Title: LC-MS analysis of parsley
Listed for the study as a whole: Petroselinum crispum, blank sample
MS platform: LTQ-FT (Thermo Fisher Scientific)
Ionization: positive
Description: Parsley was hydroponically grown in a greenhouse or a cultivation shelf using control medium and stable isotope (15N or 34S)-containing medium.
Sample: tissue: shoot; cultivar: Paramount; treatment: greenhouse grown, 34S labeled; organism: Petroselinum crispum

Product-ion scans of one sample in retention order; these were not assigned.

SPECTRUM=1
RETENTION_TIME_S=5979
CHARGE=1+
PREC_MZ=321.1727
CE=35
102.9199 [119]
144.9359 [999]
147.0559 [232]
189.1295 [310]
191.0036 [231]
232.9470 [631]
235.0701 [134]
277.1092 [97]
293.3568 [41]
321.1719 [41]
//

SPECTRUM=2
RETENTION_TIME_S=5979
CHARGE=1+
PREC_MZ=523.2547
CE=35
195.1288 [286]
235.0840 [213]
287.1077 [346]
322.2346 [211]
326.7238 [252]
390.8821 [352]
408.4175 [227]
412.8640 [253]
420.4238 [287]
433.2051 [712]
434.3040 [999]
435.4991 [430]
479.4597 [327]
480.2015 [477]
480.9864 [248]
495.5580 [213]
506.3310 [451]
507.1965 [345]
//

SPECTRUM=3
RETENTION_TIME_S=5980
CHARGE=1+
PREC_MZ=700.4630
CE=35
341.2032 [234]
413.2492 [174]
429.0656 [305]
452.3652 [376]
491.3809 [477]
492.3731 [831]
503.5205 [223]
504.3292 [333]
505.4975 [999]
610.4332 [344]
642.2928 [190]
649.3641 [774]
658.6928 [195]
666.5952 [412]
667.3488 [153]
669.8798 [166]
684.6654 [486]
685.4481 [691]
//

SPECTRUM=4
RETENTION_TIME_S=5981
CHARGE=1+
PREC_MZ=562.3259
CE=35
189.0562 [31]
191.1110 [34]
234.9156 [76]
264.8879 [99]
266.0161 [58]
309.1064 [91]
310.0921 [69]
352.6539 [55]
365.0798 [999]
366.1730 [419]
526.2999 [83]
527.0038 [221]
527.8749 [230]
544.7924 [30]
//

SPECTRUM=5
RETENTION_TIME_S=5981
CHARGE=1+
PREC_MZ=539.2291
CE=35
177.1049 [170]
288.2457 [227]
325.3481 [107]
331.2253 [128]
338.1212 [154]
341.2128 [169]
345.3635 [114]
367.3613 [132]
423.3477 [120]
439.3591 [116]
447.0679 [172]
479.4470 [139]
482.3408 [201]
493.8673 [110]
496.0800 [117]
521.4147 [999]
522.6982 [499]
531.6870 [161]
//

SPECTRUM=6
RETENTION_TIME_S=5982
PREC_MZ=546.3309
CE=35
189.0687 [67]
191.0681 [32]
221.1579 [38]
232.9661 [103]
235.1760 [31]
264.9706 [196]
309.1680 [100]
321.1219 [999]
352.8335 [60]
482.1891 [42]
482.9532 [128]
//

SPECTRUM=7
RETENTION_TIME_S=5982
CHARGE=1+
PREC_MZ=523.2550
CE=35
183.0977 [7]
199.0312 [11]
223.1978 [17]
247.7592 [7]
251.2068 [10]
261.2405 [12]
313.3433 [8]
368.2360 [12]
378.1753 [8]
433.4324 [15]
446.3241 [7]
454.7400 [8]
463.3873 [12]
487.3257 [11]
505.4218 [19]
506.3734 [50]
507.2235 [12]
523.2587 [999]
//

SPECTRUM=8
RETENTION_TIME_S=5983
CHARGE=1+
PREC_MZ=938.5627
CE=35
370.8739 [168]
417.1258 [999]
430.8900 [116]
435.1344 [323]
449.0847 [209]
505.6570 [248]
627.0361 [86]
680.3468 [88]
699.3646 [111]
721.3053 [105]
734.7108 [318]
739.5261 [168]
776.5178 [228]
790.7574 [162]
879.0670 [113]
902.5990 [180]
903.4594 [667]
920.7151 [184]
//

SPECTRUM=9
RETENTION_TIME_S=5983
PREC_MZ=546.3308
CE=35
189.1468 [64]
221.2212 [50]
233.0226 [94]
265.0410 [209]
309.1248 [95]
321.0039 [999]
482.1901 [43]
483.0374 [85]
527.3544 [42]
//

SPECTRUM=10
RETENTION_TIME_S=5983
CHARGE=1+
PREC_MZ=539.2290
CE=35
198.9125 [98]
267.2268 [249]
320.2214 [108]
394.8671 [158]
405.4120 [106]
407.4634 [125]
427.3608 [114]
437.0538 [283]
441.2300 [163]
449.5004 [130]
451.7957 [236]
479.3703 [97]
481.6790 [300]
482.5825 [187]
485.2944 [118]
503.4975 [147]
521.2657 [999]
522.3287 [452]
//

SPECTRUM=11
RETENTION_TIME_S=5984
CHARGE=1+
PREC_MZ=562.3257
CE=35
190.9937 [48]
234.9100 [59]
264.8818 [95]
266.0843 [72]
309.0713 [69]
310.0587 [74]
352.9446 [34]
365.1207 [999]
366.1694 [478]
526.2980 [49]
526.9066 [196]
527.8251 [275]
544.2751 [32]
545.1816 [57]
//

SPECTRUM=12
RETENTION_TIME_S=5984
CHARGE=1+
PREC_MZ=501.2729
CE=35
152.9969 [78]
189.0497 [382]
193.9054 [83]
249.0931 [63]
277.0684 [999]
291.2352 [54]
335.3671 [63]
351.3173 [58]
358.1868 [72]
364.3696 [60]
382.1421 [210]
392.4228 [78]
405.3029 [77]
410.3157 [67]
466.7860 [101]
471.3968 [69]
483.8554 [118]
485.1707 [69]
//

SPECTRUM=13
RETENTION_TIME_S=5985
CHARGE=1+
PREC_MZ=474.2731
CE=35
174.0870 [90]
189.0687 [83]
191.8048 [61]
206.9144 [63]
208.1172 [143]
274.8588 [54]
275.8392 [223]
277.0554 [999]
309.1533 [114]
323.8568 [43]
366.9019 [227]
377.0117 [54]
399.1654 [48]
404.3072 [97]
415.4350 [46]
438.8299 [108]
443.3784 [140]
456.5011 [479]
//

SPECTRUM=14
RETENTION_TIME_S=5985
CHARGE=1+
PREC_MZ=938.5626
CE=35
431.2558 [999]
431.9774 [261]
435.7289 [162]
440.4909 [224]
442.5381 [157]
450.1082 [149]
465.4607 [254]
659.5959 [266]
667.2515 [133]
694.4055 [157]
739.5508 [273]
775.2079 [206]
815.0087 [140]
821.1180 [299]
879.9782 [140]
903.4611 [700]
920.1516 [148]
920.7569 [174]
//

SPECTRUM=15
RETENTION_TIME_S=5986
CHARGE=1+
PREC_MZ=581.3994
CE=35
195.0135 [126]
237.1910 [88]
247.1733 [97]
269.1581 [101]
300.1771 [100]
311.3422 [132]
364.3447 [104]
395.3032 [95]
413.3165 [297]
414.4144 [326]
481.4457 [115]
506.4460 [81]
523.5114 [81]
524.4805 [180]
539.4133 [188]
540.3853 [128]
563.4250 [504]
564.4006 [999]
//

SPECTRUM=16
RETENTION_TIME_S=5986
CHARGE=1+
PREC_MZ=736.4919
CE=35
595.4015 [999]
//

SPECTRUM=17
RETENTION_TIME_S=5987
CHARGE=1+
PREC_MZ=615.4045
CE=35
194.9359 [69]
261.1025 [83]
331.3422 [69]
341.2089 [97]
365.3572 [97]
371.3179 [94]
390.4308 [115]
430.3746 [127]
447.2412 [94]
471.3244 [79]
487.3262 [79]
499.0798 [79]
502.7239 [71]
543.4763 [101]
559.1591 [627]
575.5930 [67]
581.6418 [64]
599.4863 [999]
//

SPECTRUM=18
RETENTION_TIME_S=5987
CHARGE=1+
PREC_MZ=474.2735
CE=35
189.0257 [97]
276.9968 [999]
366.0890 [70]
366.7510 [391]
438.7620 [112]
455.0316 [46]
456.4613 [387]
457.1143 [133]
//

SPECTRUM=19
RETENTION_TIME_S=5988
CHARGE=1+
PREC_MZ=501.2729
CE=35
189.0813 [232]
277.0824 [999]
309.0435 [71]
344.2487 [47]
443.9998 [38]
484.2639 [41]
//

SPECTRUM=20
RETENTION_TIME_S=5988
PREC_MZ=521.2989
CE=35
190.9571 [43]
232.7904 [44]
235.9459 [42]
265.0219 [39]
266.8753 [139]
268.1147 [172]
271.1938 [44]
311.1425 [61]
311.9704 [61]
321.1073 [622]
322.0542 [809]
323.0310 [648]
324.0812 [470]
355.7288 [69]
413.1188 [43]
485.1484 [372]
485.9654 [999]
502.7399 [102]
//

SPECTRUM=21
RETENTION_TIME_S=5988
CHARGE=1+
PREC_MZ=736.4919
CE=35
595.4103 [999]
//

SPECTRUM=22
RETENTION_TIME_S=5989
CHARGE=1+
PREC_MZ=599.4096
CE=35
209.0278 [89]
221.0532 [90]
233.1667 [130]
321.2454 [80]
339.3394 [104]
365.1568 [108]
377.3631 [292]
391.2658 [102]
413.3301 [87]
417.4099 [137]
431.2928 [246]
459.4598 [128]
499.3787 [113]
523.3691 [104]
541.4727 [261]
557.4357 [161]
563.4240 [210]
581.4399 [999]
//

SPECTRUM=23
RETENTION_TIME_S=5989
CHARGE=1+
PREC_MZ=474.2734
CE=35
188.9966 [116]
219.1779 [73]
269.1934 [53]
271.0907 [201]
277.0073 [999]
278.0983 [725]
309.3402 [118]
335.3070 [52]
345.1828 [70]
366.3573 [86]
368.2512 [125]
374.9276 [92]
417.4132 [63]
419.2050 [67]
438.8744 [60]
439.8772 [472]
456.7189 [436]
459.4351 [79]
//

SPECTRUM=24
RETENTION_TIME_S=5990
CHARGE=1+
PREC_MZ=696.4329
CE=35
227.0946 [107]
311.3323 [112]
374.8854 [95]
407.2867 [94]
499.5389 [383]
517.3574 [999]
541.4677 [97]
558.9984 [124]
595.5341 [205]
598.2217 [98]
607.3927 [156]
625.2369 [270]
636.4485 [120]
643.4979 [571]
661.1395 [267]
677.8441 [381]
678.5002 [97]
679.1462 [120]
//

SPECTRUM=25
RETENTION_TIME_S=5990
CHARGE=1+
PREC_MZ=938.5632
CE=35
417.0498 [429]
419.2343 [329]
430.8604 [370]
432.1323 [583]
435.6814 [174]
549.3876 [149]
617.8351 [158]
635.1254 [142]
659.4086 [460]
683.3555 [999]
775.5792 [260]
809.4089 [150]
881.4589 [217]
883.1368 [142]
886.5439 [293]
893.2991 [156]
895.8163 [306]
904.2689 [291]
//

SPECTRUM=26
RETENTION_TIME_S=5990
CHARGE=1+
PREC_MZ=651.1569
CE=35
271.0394 [999]
433.0085 [54]
519.0887 [561]
565.0394 [79]
//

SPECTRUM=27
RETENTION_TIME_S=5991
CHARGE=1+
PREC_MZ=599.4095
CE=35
209.2492 [86]
233.1687 [99]
247.2579 [76]
263.1593 [72]
273.2449 [86]
299.2542 [99]
365.2166 [121]
377.2633 [281]
391.3558 [77]
417.4003 [121]
431.3334 [241]
459.3935 [118]
499.3792 [85]
523.4622 [82]
541.4683 [203]
557.6033 [124]
563.5267 [250]
581.4294 [999]
//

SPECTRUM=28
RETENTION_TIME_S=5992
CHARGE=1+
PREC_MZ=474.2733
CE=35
189.1831 [46]
190.1806 [40]
271.0985 [32]
277.0331 [999]
278.1676 [814]
310.0712 [41]
367.3554 [229]
368.0516 [247]
433.3477 [32]
439.7380 [397]
440.4587 [33]
457.4905 [772]
//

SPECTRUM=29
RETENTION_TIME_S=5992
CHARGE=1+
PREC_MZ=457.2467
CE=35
153.1395 [261]
179.0100 [385]
187.1100 [258]
207.1535 [720]
234.1871 [339]
238.8633 [236]
259.3252 [431]
323.2855 [236]
345.3867 [245]
349.3658 [253]
353.1981 [278]
373.2585 [201]
383.1467 [374]
399.1942 [210]
411.2535 [211]
429.0884 [428]
439.3629 [999]
440.2289 [282]
//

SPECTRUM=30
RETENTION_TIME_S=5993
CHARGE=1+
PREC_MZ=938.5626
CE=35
379.3580 [626]
411.0336 [333]
412.3466 [249]
417.2357 [328]
418.4416 [407]
450.5060 [407]
591.0909 [280]
624.2118 [269]
659.2279 [776]
683.3878 [999]
777.5358 [249]
819.3096 [326]
863.1780 [492]
876.0771 [228]
881.7971 [501]
886.4117 [360]
904.2269 [637]
921.4804 [307]
//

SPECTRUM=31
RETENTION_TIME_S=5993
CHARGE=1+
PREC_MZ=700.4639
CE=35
341.1893 [41]
355.1240 [58]
371.0796 [36]
413.3146 [43]
445.0574 [37]
485.5041 [79]
491.2857 [42]
503.4301 [999]
647.5266 [630]
665.0783 [297]
681.4877 [51]
682.6968 [79]
//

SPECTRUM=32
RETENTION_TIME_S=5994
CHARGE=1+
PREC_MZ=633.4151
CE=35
223.1225 [71]
322.1758 [87]
410.9340 [81]
462.3445 [63]
486.3224 [67]
493.3929 [304]
518.1398 [76]
522.5834 [69]
526.4164 [67]
528.0658 [108]
562.0027 [59]
571.5500 [68]
573.5347 [63]
574.7962 [65]
576.6246 [78]
599.0941 [131]
616.4214 [999]
617.1050 [63]
//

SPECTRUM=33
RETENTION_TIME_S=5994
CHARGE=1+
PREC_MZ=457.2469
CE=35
196.9686 [164]
198.0037 [124]
207.0919 [642]
223.1494 [213]
241.2391 [168]
257.9085 [358]
285.0604 [174]
313.2441 [122]
324.8242 [116]
326.8882 [171]
381.3058 [239]
383.1014 [354]
385.4673 [160]
399.2164 [431]
416.1040 [388]
427.3745 [321]
439.1557 [999]
442.3845 [115]
//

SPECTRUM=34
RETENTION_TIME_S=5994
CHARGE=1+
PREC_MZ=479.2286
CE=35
205.0956 [113]
243.0222 [217]
259.3267 [171]
265.2667 [160]
266.8843 [112]
279.1576 [266]
305.1316 [126]
339.3585 [117]
365.3795 [120]
389.0897 [999]
419.4055 [413]
433.2266 [251]
435.1829 [270]
443.2199 [332]
444.3031 [119]
460.3177 [295]
461.3648 [745]
462.1584 [137]
//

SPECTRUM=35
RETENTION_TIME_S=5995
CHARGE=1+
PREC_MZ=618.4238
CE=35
194.2468 [79]
266.3184 [123]
289.0933 [77]
325.2000 [80]
366.1323 [126]
367.2214 [162]
381.2966 [73]
416.3654 [91]
447.3114 [101]
526.6370 [261]
534.3633 [122]
544.8064 [151]
559.3157 [135]
560.2401 [169]
561.7325 [166]
572.6063 [73]
599.6844 [311]
600.4416 [999]
//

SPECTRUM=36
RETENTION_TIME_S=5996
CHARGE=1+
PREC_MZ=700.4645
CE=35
309.2682 [44]
370.9234 [44]
451.4814 [44]
485.3732 [74]
491.2762 [44]
503.4525 [999]
521.1478 [52]
647.4774 [654]
664.7344 [199]
665.4295 [115]
669.3959 [40]
681.7944 [62]
682.7012 [57]
//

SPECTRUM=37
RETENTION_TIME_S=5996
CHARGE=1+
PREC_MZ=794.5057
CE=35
283.3214 [51]
365.1593 [97]
579.4789 [77]
597.2850 [999]
603.3781 [44]
661.3913 [74]
671.3500 [54]
688.4829 [56]
717.0183 [68]
729.5703 [46]
736.4042 [46]
741.3835 [174]
748.3753 [49]
749.7861 [56]
758.2994 [61]
759.2391 [348]
760.7727 [53]
776.3009 [114]
//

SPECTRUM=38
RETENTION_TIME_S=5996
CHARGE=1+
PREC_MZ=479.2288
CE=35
207.2413 [100]
263.2767 [65]
265.2090 [54]
311.3082 [47]
315.1896 [45]
321.3366 [73]
389.0906 [361]
391.4260 [73]
405.4464 [70]
419.3727 [104]
420.3470 [80]
421.3203 [124]
438.0213 [41]
443.4001 [204]
449.1510 [104]
450.3620 [45]
461.2564 [999]
465.4450 [65]
//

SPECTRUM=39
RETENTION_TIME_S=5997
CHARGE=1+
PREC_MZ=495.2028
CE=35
242.0116 [204]
265.0035 [111]
323.1828 [172]
327.3042 [144]
337.3589 [111]
347.4035 [178]
365.1138 [111]
383.4428 [197]
387.2452 [119]
422.2247 [176]
434.7123 [129]
439.2525 [239]
451.2676 [190]
459.2364 [141]
474.8943 [121]
476.3109 [173]
477.2815 [999]
480.6891 [131]
//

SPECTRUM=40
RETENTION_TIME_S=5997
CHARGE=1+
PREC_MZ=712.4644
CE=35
248.9607 [114]
269.0358 [209]
309.1976 [155]
314.2932 [150]
417.1705 [120]
421.2651 [100]
447.4831 [101]
504.5186 [104]
515.2875 [142]
565.1816 [154]
599.7624 [304]
600.5405 [999]
606.4650 [107]
608.2027 [167]
625.8176 [150]
662.2333 [115]
676.6679 [146]
694.5958 [186]
//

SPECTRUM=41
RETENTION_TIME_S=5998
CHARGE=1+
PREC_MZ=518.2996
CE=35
233.0096 [38]
265.0333 [92]
309.1075 [61]
321.1027 [999]
352.8722 [60]
482.0089 [91]
482.9274 [452]
499.9952 [33]
500.7028 [62]
//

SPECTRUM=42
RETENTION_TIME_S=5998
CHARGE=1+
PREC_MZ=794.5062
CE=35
307.1456 [74]
365.2189 [76]
440.3757 [37]
499.7847 [64]
514.3256 [32]
517.6793 [62]
522.2653 [55]
587.3044 [39]
597.5050 [999]
605.1690 [38]
615.1445 [54]
624.5181 [52]
661.5807 [45]
662.5035 [52]
741.4057 [141]
759.0667 [136]
775.8832 [38]
776.6772 [49]
//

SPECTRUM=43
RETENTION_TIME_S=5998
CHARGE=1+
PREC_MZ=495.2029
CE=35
279.1559 [71]
302.2195 [182]
309.3058 [121]
320.8727 [130]
331.4048 [85]
353.4221 [68]
355.3112 [83]
361.2995 [79]
379.3753 [92]
382.6906 [182]
437.2727 [237]
439.1395 [157]
441.1491 [98]
453.8049 [93]
459.3265 [146]
467.2108 [75]
475.9719 [118]
477.2866 [999]
//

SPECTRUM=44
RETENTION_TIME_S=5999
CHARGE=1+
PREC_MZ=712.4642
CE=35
215.2364 [158]
365.0236 [138]
377.1918 [161]
445.5040 [145]
465.0344 [192]
474.8672 [133]
476.4422 [211]
492.4402 [164]
510.4873 [126]
512.3326 [169]
527.2820 [137]
547.5052 [133]
599.6302 [345]
600.7205 [999]
625.4140 [163]
669.2363 [128]
693.6463 [288]
694.6614 [401]
//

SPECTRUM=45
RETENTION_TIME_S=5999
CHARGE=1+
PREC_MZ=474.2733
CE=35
189.0187 [99]
190.0532 [51]
191.1115 [33]
277.0518 [999]
278.0679 [372]
279.0920 [783]
311.0492 [41]
366.6969 [195]
367.7957 [207]
368.8555 [460]
440.0473 [62]
440.9588 [425]
456.1964 [36]
457.5457 [218]
458.1968 [186]
458.8705 [585]
//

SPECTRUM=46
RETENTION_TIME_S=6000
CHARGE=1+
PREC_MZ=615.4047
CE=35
221.1040 [38]
247.2068 [40]
261.1740 [73]
273.1837 [37]
287.1699 [32]
299.2509 [35]
307.3842 [43]
311.1258 [34]
371.3059 [30]
377.2313 [53]
389.3122 [51]
429.3872 [204]
445.4033 [39]
447.2844 [34]
497.4455 [32]
539.3870 [47]
557.4536 [239]
597.4025 [999]
//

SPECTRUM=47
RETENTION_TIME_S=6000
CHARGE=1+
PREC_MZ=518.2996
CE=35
232.9521 [76]
265.0425 [127]
268.3120 [48]
309.1282 [84]
321.1552 [999]
352.8067 [88]
481.9747 [76]
482.9044 [537]
500.2544 [136]
500.9360 [53]
//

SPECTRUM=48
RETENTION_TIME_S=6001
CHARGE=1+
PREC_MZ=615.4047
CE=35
261.2978 [54]
274.2327 [36]
299.3141 [32]
308.3497 [80]
330.3755 [31]
365.2922 [70]
390.4559 [64]
429.3340 [39]
430.4183 [215]
446.1641 [68]
448.1064 [38]
540.5994 [31]
555.8702 [40]
556.6031 [39]
558.0410 [177]
558.6444 [427]
574.5865 [52]
598.3974 [999]
//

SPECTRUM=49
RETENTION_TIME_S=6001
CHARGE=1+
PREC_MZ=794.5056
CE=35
307.2652 [167]
351.3780 [166]
385.6902 [227]
387.4692 [207]
443.2467 [195]
451.2883 [180]
517.2971 [172]
585.1459 [129]
587.4097 [207]
598.4158 [999]
665.2036 [194]
680.9830 [169]
721.0095 [194]
742.8973 [144]
751.6462 [172]
759.3102 [216]
760.2787 [208]
777.8163 [322]
//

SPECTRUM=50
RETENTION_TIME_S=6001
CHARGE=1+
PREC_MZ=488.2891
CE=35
189.1168 [321]
277.0566 [999]
309.0147 [47]
366.7644 [33]
438.8105 [57]
//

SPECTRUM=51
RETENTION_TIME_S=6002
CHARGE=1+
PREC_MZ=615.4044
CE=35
221.1745 [42]
261.1832 [74]
285.2655 [33]
287.3014 [35]
307.3016 [52]
311.2123 [33]
351.3644 [35]
363.2332 [30]
377.3163 [56]
389.3052 [47]
429.3003 [190]
447.4003 [38]
497.3862 [33]
539.3903 [39]
557.5109 [234]
579.4490 [43]
597.3628 [999]
//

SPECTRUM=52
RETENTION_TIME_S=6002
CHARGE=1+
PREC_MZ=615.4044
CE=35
260.7424 [59]
275.1812 [32]
299.2537 [30]
307.3816 [70]
308.3725 [46]
364.3519 [41]
378.4193 [34]
390.3964 [46]
429.3402 [63]
430.4181 [226]
445.5073 [37]
498.8932 [33]
540.5012 [37]
557.6957 [127]
558.4163 [445]
580.4658 [50]
598.4354 [999]
//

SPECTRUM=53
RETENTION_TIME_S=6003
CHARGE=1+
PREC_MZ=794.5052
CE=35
383.1916 [247]
404.4793 [243]
411.2578 [369]
417.0249 [340]
522.3668 [247]
534.5691 [444]
549.4493 [293]
565.4234 [248]
570.9246 [258]
580.9030 [331]
598.4518 [999]
605.4044 [490]
672.4410 [220]
695.3198 [220]
735.4848 [534]
759.5029 [321]
777.2488 [708]
777.8702 [261]
//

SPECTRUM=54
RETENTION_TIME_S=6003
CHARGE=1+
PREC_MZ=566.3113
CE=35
233.2660 [63]
249.1784 [60]
271.2200 [996]
272.1566 [999]
310.3343 [169]
330.9456 [115]
331.9984 [68]
366.8759 [69]
427.3081 [88]
432.8684 [87]
434.0973 [941]
485.2930 [67]
492.5657 [63]
507.2963 [93]
520.3486 [104]
530.8433 [79]
547.4616 [283]
548.5209 [456]
//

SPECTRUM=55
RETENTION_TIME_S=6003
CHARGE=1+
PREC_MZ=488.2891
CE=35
189.0899 [286]
277.0172 [999]
309.0199 [50]
366.6992 [41]
439.0537 [45]
//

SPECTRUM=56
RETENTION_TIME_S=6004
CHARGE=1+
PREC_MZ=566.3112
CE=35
271.0636 [628]
272.2000 [999]
299.1764 [117]
343.1403 [206]
344.3185 [66]
351.3253 [74]
404.0954 [61]
433.2263 [145]
434.0668 [524]
481.4115 [57]
485.4310 [89]
492.4326 [56]
506.3633 [147]
508.3880 [60]
516.8559 [64]
521.4656 [62]
547.4136 [318]
548.4617 [438]
//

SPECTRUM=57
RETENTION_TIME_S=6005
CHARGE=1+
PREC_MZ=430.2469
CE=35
165.0638 [929]
193.1481 [199]
217.1976 [223]
233.2621 [223]
247.2415 [235]
250.0013 [321]
266.3224 [296]
286.1890 [175]
295.3312 [187]
306.0557 [379]
318.0230 [308]
328.2191 [594]
358.3547 [211]
396.7574 [599]
399.4714 [272]
401.3530 [368]
410.8182 [359]
411.7019 [999]
//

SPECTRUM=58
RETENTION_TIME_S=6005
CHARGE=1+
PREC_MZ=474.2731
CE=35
189.0454 [82]
272.1911 [53]
276.9680 [999]
278.0930 [511]
279.1140 [699]
282.8230 [34]
311.0534 [42]
366.1204 [54]
366.9464 [182]
368.0575 [156]
368.8793 [322]
418.0746 [34]
440.3425 [181]
440.9749 [363]
457.5443 [213]
458.4045 [488]
459.1047 [442]
//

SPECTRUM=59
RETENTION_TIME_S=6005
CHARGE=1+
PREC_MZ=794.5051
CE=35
385.3365 [253]
392.3416 [198]
398.4272 [188]
508.2863 [350]
526.4590 [252]
553.6715 [480]
563.2311 [196]
572.5558 [164]
581.5132 [174]
593.6057 [229]
596.5764 [442]
600.3068 [164]
624.1746 [334]
634.6627 [716]
713.8698 [204]
736.4534 [356]
738.1953 [355]
778.4667 [999]
//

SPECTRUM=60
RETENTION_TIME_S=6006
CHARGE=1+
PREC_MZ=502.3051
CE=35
189.0955 [352]
276.9614 [999]
309.0577 [53]
438.8727 [48]
//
